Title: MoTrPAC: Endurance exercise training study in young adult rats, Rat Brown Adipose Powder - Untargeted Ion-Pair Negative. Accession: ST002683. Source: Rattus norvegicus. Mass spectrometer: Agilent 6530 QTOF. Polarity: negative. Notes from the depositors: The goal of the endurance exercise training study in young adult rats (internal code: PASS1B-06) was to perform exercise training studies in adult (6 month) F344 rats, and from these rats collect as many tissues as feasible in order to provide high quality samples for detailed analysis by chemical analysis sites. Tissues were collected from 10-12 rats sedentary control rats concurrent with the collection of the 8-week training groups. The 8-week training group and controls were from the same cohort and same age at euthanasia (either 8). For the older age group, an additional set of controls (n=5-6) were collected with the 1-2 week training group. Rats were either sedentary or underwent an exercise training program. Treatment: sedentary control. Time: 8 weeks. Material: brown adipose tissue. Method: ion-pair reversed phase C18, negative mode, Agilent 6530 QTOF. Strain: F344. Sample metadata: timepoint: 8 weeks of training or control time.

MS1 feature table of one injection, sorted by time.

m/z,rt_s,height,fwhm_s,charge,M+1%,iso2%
707.038,814,5.0e3,38,-,-,-
749.044,814,4.1e3,55,1,65,-
648.035,814,3.8e3,45,-,-,-
688.040,814,3.5e3,49,-,-,-
821.055,814,3.4e3,25,-,-,-
616.033,814,3.0e3,42,-,-,-
642.039,814,3.0e3,53,-,-,-
547.013,814,3.0e3,19,1,50,-
754.050,814,3.0e3,40,-,-,-
626.034,814,2.9e3,47,-,-,-
700.042,814,2.6e3,51,-,-,-
610.028,814,2.5e3,6,-,-,-
669.029,815,5.8e3,50,1,54,-
681.027,815,5.4e3,33,-,-,-
532.112,815,5.1e3,5,-,-,-
757.040,815,4.9e3,47,1,66,107
692.045,815,3.6e3,9,-,-,-
726.042,815,3.5e3,49,-,-,-
724.045,815,3.2e3,42,-,-,-
819.060,815,3.2e3,11,-,-,-
632.028,815,3.2e3,58,-,-,-
686.041,815,2.5e3,45,-,-,-
808.053,815,2.3e3,41,-,-,-
830.059,815,2.2e3,18,-,-,-
510.130,816,6.6e3,5,-,-,-
787.047,816,6.2e3,37,1,42,70
715.038,816,5.9e3,37,-,-,-
695.031,816,5.9e3,21,-,-,-
713.031,816,5.4e3,43,-,-,-
697.032,816,5.1e3,22,-,-,-
617.086,816,4.6e3,6,-,-,-
537.014,816,3.3e3,18,-,-,-
706.046,816,3.3e3,42,-,-,-
680.043,816,3.2e3,41,-,-,-
744.044,816,3.1e3,35,-,-,-
672.046,816,3.0e3,53,-,-,-
624.040,816,3.0e3,41,-,-,-
475.002,816,2.8e3,10,-,-,-
806.056,816,2.6e3,27,-,-,-
600.018,816,2.2e3,20,-,-,-
701.033,817,5.9e3,46,-,-,-
747.043,817,5.3e3,44,-,-,-
699.033,817,4.7e3,50,-,-,-
778.050,817,3.3e3,32,-,-,-
774.053,817,2.7e3,49,-,-,-
829.059,817,2.5e3,21,-,-,-
780.053,817,2.5e3,40,-,-,-
664.354,817,2.4e3,7,-,-,-
812.042,817,2.4e3,24,-,-,-
499.010,817,2.1e3,11,-,-,-
709.036,818,5.4e3,48,1,59,-
655.022,818,4.2e3,15,-,-,-
573.010,818,4.1e3,16,-,-,-
767.048,818,3.7e3,19,-,-,-
579.014,818,3.7e3,19,-,-,-
742.047,818,3.3e3,41,-,-,-
746.041,818,3.3e3,19,-,-,-
708.049,818,3.1e3,21,-,-,-
507.006,818,3.0e3,24,-,-,-
690.040,818,2.9e3,24,-,-,-
712.043,818,2.9e3,36,-,-,-
533.010,818,2.9e3,12,-,-,-
503.006,818,2.6e3,14,-,-,-
770.055,818,2.6e3,47,-,-,-
760.046,818,2.6e3,33,-,-,-
826.044,818,2.5e3,15,-,-,-
802.060,818,2.4e3,27,-,-,-
543.013,818,2.4e3,9,-,-,-
445.199,819,6.3e3,5,-,-,-
649.026,819,5.3e3,49,-,-,-
687.035,819,4.7e3,50,-,-,-
473.267,819,4.2e3,6,-,-,-
728.042,819,3.5e3,47,-,-,-
722.046,819,3.2e3,45,-,-,-
804.054,819,3.0e3,18,-,-,-
766.043,819,2.9e3,13,-,-,-
684.036,819,2.8e3,27,-,-,-
698.046,819,2.8e3,12,-,-,-
716.051,819,2.8e3,15,-,-,-
790.052,819,2.8e3,45,-,-,-
628.031,819,2.6e3,17,-,-,-
782.052,819,2.5e3,30,-,-,-
493.004,819,2.2e3,26,-,-,-
685.029,820,4.6e3,13,-,-,-
795.049,820,3.6e3,19,1,67,-
676.041,820,3.6e3,51,-,-,-
635.018,820,3.6e3,19,-,-,-
430.292,820,2.9e3,7,-,-,-
750.057,820,2.8e3,17,-,-,-
816.060,820,2.6e3,33,-,-,-
814.060,820,2.5e3,7,-,-,-
865.066,820,2.3e3,15,1,73,-
818.064,820,2.2e3,22,-,-,-
1166.696,821,7.8e3,17,-,-,-
362.159,821,6.9e3,5,-,-,-
359.184,821,5.6e3,4,-,-,-
679.033,821,5.1e3,13,-,-,-
619.018,821,5.0e3,16,-,-,-
708.040,821,3.5e3,23,-,-,-
740.045,821,3.4e3,50,-,-,-
730.049,821,3.1e3,31,-,-,-
748.045,821,2.9e3,34,-,-,-
459.091,821,2.8e3,5,-,-,-
764.050,821,2.6e3,20,-,-,-
810.052,821,2.1e3,42,-,-,-
996.741,822,9.9e3,54,-,-,-
1081.718,822,8.0e3,46,-,-,-
733.039,822,5.7e3,49,-,-,-
725.039,822,4.9e3,54,-,-,-
567.011,822,3.5e3,15,-,-,-
650.020,822,3.2e3,18,-,-,-
557.011,822,3.0e3,22,-,-,-
786.055,822,2.9e3,41,-,-,-
756.049,822,2.9e3,32,-,-,-
589.014,822,2.8e3,19,-,-,-
736.051,822,2.8e3,44,-,-,-
668.029,822,2.6e3,16,-,-,-
798.055,822,2.5e3,51,-,-,-
834.057,822,2.4e3,33,-,-,-
720.039,823,3.2e3,15,-,-,-
738.047,823,3.1e3,44,-,-,-
716.042,823,3.1e3,38,-,-,-
814.049,823,2.9e3,27,-,-,-
652.024,823,2.5e3,6,-,-,-
505.005,823,2.3e3,8,-,-,-
609.017,824,3.6e3,18,-,-,-
762.052,824,2.5e3,34,-,-,-
500.250,824,2.3e3,4,-,-,-
474.997,824,2.3e3,15,-,-,-
828.060,824,2.1e3,45,-,-,-
231.944,825,6.3e3,99,-,-,-
682.023,825,2.9e3,20,-,-,-
473.223,825,2.8e3,4,-,-,-
698.036,825,2.5e3,20,-,-,-
800.066,825,2.5e3,9,-,-,-
820.051,825,2.4e3,15,-,-,-
854.058,825,2.4e3,47,-,-,-
822.056,825,2.3e3,45,-,-,-
671.026,826,3.9e3,10,-,-,-
629.019,826,3.5e3,16,1,65,-
753.049,826,3.2e3,12,-,-,-
445.303,826,2.9e3,5,-,-,-
752.050,826,2.9e3,43,-,-,-
763.033,826,2.9e3,12,-,-,-
530.998,826,2.8e3,13,-,-,-
563.009,826,2.8e3,12,-,-,-
621.014,826,2.7e3,16,-,-,-
603.010,826,2.6e3,15,-,-,-
712.412,826,2.5e3,9,-,-,-
776.054,826,2.5e3,9,-,-,-
352.246,826,2.2e3,45,-,-,-
399.322,826,2.1e3,33,-,-,-
838.543,827,8.8e3,6,1,54,-
525.343,827,6.0e3,5,-,-,-
515.314,827,5.1e3,5,-,-,-
141.017,827,4.7e3,6,-,-,-
796.497,827,4.7e3,4,1,51,-
621.362,827,3.8e3,4,-,-,-
782.479,827,3.6e3,6,-,-,-
714.040,827,3.1e3,48,-,-,-
607.017,827,2.7e3,16,-,-,-
62.989,827,2.6e3,5,-,-,-
808.062,827,2.4e3,23,-,-,-
567.389,827,2.3e3,4,-,-,-
723.033,828,4.0e3,11,-,-,-
826.037,828,2.6e3,15,-,-,-
323.187,829,3.9e3,4,-,-,-
655.014,829,3.5e3,13,-,-,-
800.054,829,2.4e3,37,-,-,-
510.269,829,2.4e3,4,-,-,-
532.250,829,2.3e3,4,-,-,-
549.006,829,2.1e3,7,-,-,-
988.267,830,2.5e3,6,-,-,-
804.063,830,2.4e3,13,-,-,-
964.269,830,2.3e3,5,-,-,-
496.305,832,5.7e3,8,1,34,-
583.007,832,2.5e3,13,-,-,-
666.030,832,2.5e3,17,-,-,-
653.015,832,2.3e3,11,-,-,-
731.021,832,2.2e3,13,-,-,-
514.360,833,3.3e3,4,-,-,-
773.041,833,2.1e3,10,-,-,-
694.032,833,2.1e3,10,-,-,-
475.285,835,5.6e3,4,-,-,-
471.263,835,5.5e3,20,-,-,-
426.261,835,4.0e3,5,-,-,-
722.039,835,2.4e3,7,-,-,-
643.017,835,2.2e3,8,-,-,-
756.045,836,2.3e3,4,-,-,-
818.066,836,2.1e3,10,-,-,-
499.287,837,1.1e4,6,1,39,-
562.278,837,3.2e3,4,-,-,-
1085.057,837,2.5e3,12,-,-,-
498.289,838,9.8e3,4,-,-,-
468.259,838,5.6e3,8,-,-,-
484.276,838,2.6e3,21,-,-,-
544.280,838,2.2e3,12,-,-,-
1141.056,838,2.2e3,16,-,-,-
1147.058,838,2.2e3,13,1,74,-
1170.068,838,2.1e3,7,-,-,-
411.250,839,9.0e3,5,-,-,-
473.220,839,3.5e3,13,-,-,-
233.154,839,2.1e3,5,-,-,-
996.741,840,1.1e4,14,-,-,-
1123.019,840,3.9e3,9,-,-,-
467.287,840,2.7e3,19,-,-,-
1129.054,840,2.7e3,12,-,-,-
1063.050,840,2.7e3,9,-,-,-
1181.058,840,2.5e3,14,1,67,-
1109.052,840,2.4e3,9,-,-,-
391.289,840,2.2e3,29,-,-,-
1137.058,840,2.2e3,13,1,62,-
1091.053,842,2.1e3,15,-,-,-
1143.016,843,3.2e3,16,-,-,-
391.276,843,2.2e3,5,-,-,-
316.911,844,7.0e3,13,-,-,-
1071.008,844,2.5e3,9,-,-,-
1037.011,844,2.5e3,12,-,-,-
131.940,844,2.3e3,43,-,-,-
497.151,844,2.3e3,6,-,-,-
1025.006,845,2.7e3,9,-,-,-
1117.021,845,2.6e3,8,-,-,-
1170.033,845,2.5e3,6,-,-,-
456.292,845,2.1e3,5,-,-,-
1163.017,846,3.0e3,12,-,-,-
1015.003,846,2.3e3,8,-,-,-
1190.035,846,2.3e3,8,-,-,-
496.295,846,2.2e3,8,1,47,-
825.987,846,2.1e3,31,-,-,-
512.271,847,6.4e3,7,-,-,-
534.248,847,3.7e3,5,-,-,-
1191.026,847,3.0e3,12,-,-,-
1183.019,847,2.9e3,13,-,-,-
1073.007,847,2.9e3,12,1,90,-
1031.006,847,2.6e3,18,-,-,-
1178.028,847,2.3e3,8,-,-,-
1132.033,847,2.1e3,7,-,-,-
1151.016,848,3.1e3,12,-,-,-
494.277,848,2.9e3,9,-,-,-
468.268,848,2.5e3,9,-,-,-
1166.657,849,8.6e3,13,-,-,-
1185.019,849,3.3e3,12,-,-,-
1167.015,849,3.2e3,17,-,-,-
1135.017,849,3.2e3,18,-,-,-
1129.020,849,3.1e3,15,-,-,-
1155.019,849,3.0e3,12,-,-,-
1119.013,849,2.9e3,12,-,-,-
1101.010,849,2.9e3,13,-,-,-
1187.020,849,2.9e3,12,-,-,-
1063.015,849,2.8e3,12,-,-,-
1105.018,849,2.5e3,9,-,-,-
1051.009,849,2.4e3,13,-,-,-
1004.016,849,2.4e3,7,1,87,-
1047.019,849,2.4e3,9,-,-,-
1196.033,849,2.3e3,10,-,-,-
968.997,849,2.2e3,33,-,-,-
1148.029,849,2.2e3,10,-,-,-
1023.011,849,2.2e3,10,-,-,-
974.999,849,2.1e3,19,-,-,-
910.982,849,2.1e3,9,-,-,-
231.936,850,8.2e3,12,-,-,-
984.988,850,4.1e3,10,-,-,-
1075.012,850,3.5e3,12,1,72,-
1145.020,850,3.2e3,12,-,-,-
1181.021,850,3.2e3,12,-,-,-
1159.009,850,3.2e3,33,-,-,-
1009.008,850,3.1e3,18,-,-,-
100.930,850,3.1e3,28,-,-,-
1171.020,850,3.0e3,16,-,-,-
1083.008,850,3.0e3,12,-,-,-
415.340,850,3.0e3,7,-,-,-
1107.010,850,2.9e3,12,-,-,-
1053.009,850,2.8e3,13,-,-,-
954.998,850,2.6e3,17,-,-,-
1140.025,850,2.6e3,12,-,-,-
997.004,850,2.5e3,15,1,89,98
1021.011,850,2.4e3,14,-,-,-
1042.020,850,2.3e3,11,-,-,-
1136.035,850,2.3e3,12,-,-,-
947.002,850,2.3e3,12,-,-,-
945.013,850,2.1e3,13,-,-,-
316.907,851,7.8e3,20,-,-,-
983.957,851,7.0e3,10,-,-,-
1166.994,851,3.7e3,24,-,-,-
1121.009,851,3.4e3,13,-,-,-
1124.017,851,3.4e3,12,-,-,-
280.145,851,3.3e3,8,-,-,-
1092.999,851,3.3e3,28,-,-,-
1197.003,851,3.3e3,24,-,-,-
1191.007,851,3.2e3,26,1,84,103
1090.998,851,3.2e3,31,-,-,-
1078.994,851,3.1e3,25,-,-,-
141.012,851,3.1e3,27,-,-,-
1177.004,851,3.0e3,31,-,-,-
1074.994,851,2.9e3,31,-,-,-
328.183,851,2.9e3,10,-,-,-
1014.992,851,2.6e3,26,-,-,-
143.986,851,2.4e3,23,-,-,-
130.940,852,1.1e4,47,-,-,-
694.924,852,4.4e3,4,-,-,-
1155.001,852,3.9e3,23,-,-,-
1111.004,852,3.6e3,34,-,-,-
1179.001,852,3.5e3,27,-,-,-
1060.994,852,3.3e3,24,-,-,-
1104.999,852,3.3e3,27,-,-,-
1102.998,852,3.3e3,29,-,-,-
1189.001,852,3.3e3,24,-,-,-
1096.994,852,3.2e3,27,-,-,-
1080.993,852,3.2e3,31,-,-,-
1157.001,852,3.1e3,29,-,-,-
1012.997,852,3.1e3,23,-,-,-
1098.994,852,3.1e3,7,-,-,-
1064.992,852,3.0e3,24,-,-,-
1068.999,852,3.0e3,32,-,-,-
1044.995,852,2.8e3,25,-,-,-
1042.994,852,2.7e3,25,-,-,-
1034.991,852,2.7e3,25,-,-,-
1028.995,852,2.6e3,25,-,-,-
918.987,852,2.6e3,20,-,-,-
1176.026,852,2.5e3,13,-,-,-
447.299,852,2.1e3,14,-,-,-
132.919,853,4.3e3,47,-,-,-
1161.001,853,4.0e3,30,-,-,-
1141.015,853,3.4e3,13,-,-,-
1109.000,853,3.4e3,29,-,-,-
1038.998,853,3.4e3,35,-,-,-
1115.002,853,3.3e3,36,-,-,-
1099.009,853,3.3e3,35,-,-,-
1089.005,853,3.0e3,35,-,-,-
1067.008,853,2.9e3,13,-,-,-
1154.030,853,2.9e3,15,-,-,-
1035.010,853,2.8e3,15,-,-,-
1019.004,853,2.5e3,9,-,-,-
1040.020,853,2.5e3,12,-,-,-
976.995,853,2.4e3,12,-,-,-
992.014,853,2.3e3,15,-,-,-
283.124,854,6.2e3,8,-,-,-
1124.991,854,4.0e3,14,-,-,-
1146.996,854,3.5e3,26,-,-,-
1187.004,854,3.5e3,29,-,-,-
1136.999,854,3.5e3,30,-,-,-
1086.999,854,3.5e3,26,-,-,-
1195.002,854,3.5e3,25,-,-,-
1082.994,854,3.3e3,29,-,-,-
1118.999,854,3.2e3,23,-,-,-
1070.996,854,3.2e3,25,-,-,-
1055.002,854,3.1e3,31,-,-,-
984.982,854,2.9e3,32,-,-,-
1062.020,854,2.8e3,15,-,-,-
1048.005,854,2.7e3,39,-,-,-
992.992,854,2.5e3,28,-,-,-
995.000,854,2.5e3,15,-,-,-
1004.990,854,2.4e3,33,-,-,-
976.010,854,2.3e3,16,-,-,-
964.989,854,2.3e3,27,-,-,-
231.934,855,6.6e3,30,-,-,-
1122.971,855,5.0e3,21,-,-,-
980.986,855,4.4e3,35,-,-,-
1116.999,855,3.7e3,27,-,-,-
1168.997,855,3.5e3,24,-,-,-
1158.012,855,3.4e3,39,-,-,-
1152.999,855,3.3e3,22,-,-,-
1120.998,855,3.2e3,25,1,105,-
910.964,855,3.1e3,13,-,-,-
1040.999,855,3.0e3,13,-,-,-
1174.998,855,3.0e3,31,-,-,-
1052.993,855,3.0e3,23,-,-,-
1032.010,855,2.9e3,37,-,-,-
1190.014,855,2.8e3,38,-,-,-
1066.990,855,2.8e3,9,-,-,-
1114.022,855,2.8e3,25,-,-,-
1056.999,855,2.8e3,24,-,-,-
1000.989,855,2.6e3,27,-,-,-
1012.009,855,2.6e3,23,-,-,-
1026.021,855,2.5e3,12,-,-,-
973.998,855,2.4e3,36,-,-,-
994.991,855,2.4e3,25,-,-,-
1081.670,856,1.1e4,15,1,11,-
1149.006,856,3.5e3,29,-,-,-
1171.001,856,3.4e3,30,1,103,-
1052.011,856,3.1e3,14,-,-,-
1165.001,856,3.1e3,30,-,-,-
1094.010,856,3.1e3,31,-,-,-
573.287,856,3.0e3,14,-,-,-
1032.994,856,2.9e3,31,-,-,-
415.334,856,2.8e3,11,-,-,-
1077.008,856,2.8e3,16,1,104,-
1085.003,856,2.8e3,32,-,-,-
468.265,856,2.7e3,22,-,-,-
960.996,856,2.4e3,30,1,94,-
1002.988,856,2.3e3,23,-,-,-
986.990,856,2.3e3,21,-,-,-
944.989,856,2.3e3,27,-,-,-
911.998,856,2.1e3,8,-,-,-
924.984,856,2.1e3,26,-,-,-
954.207,856,2.1e3,10,-,-,-
1037.992,857,5.3e3,36,1,61,59
1196.018,857,3.7e3,26,-,-,-
1138.998,857,3.7e3,26,1,93,93
1126.999,857,3.4e3,30,-,-,-
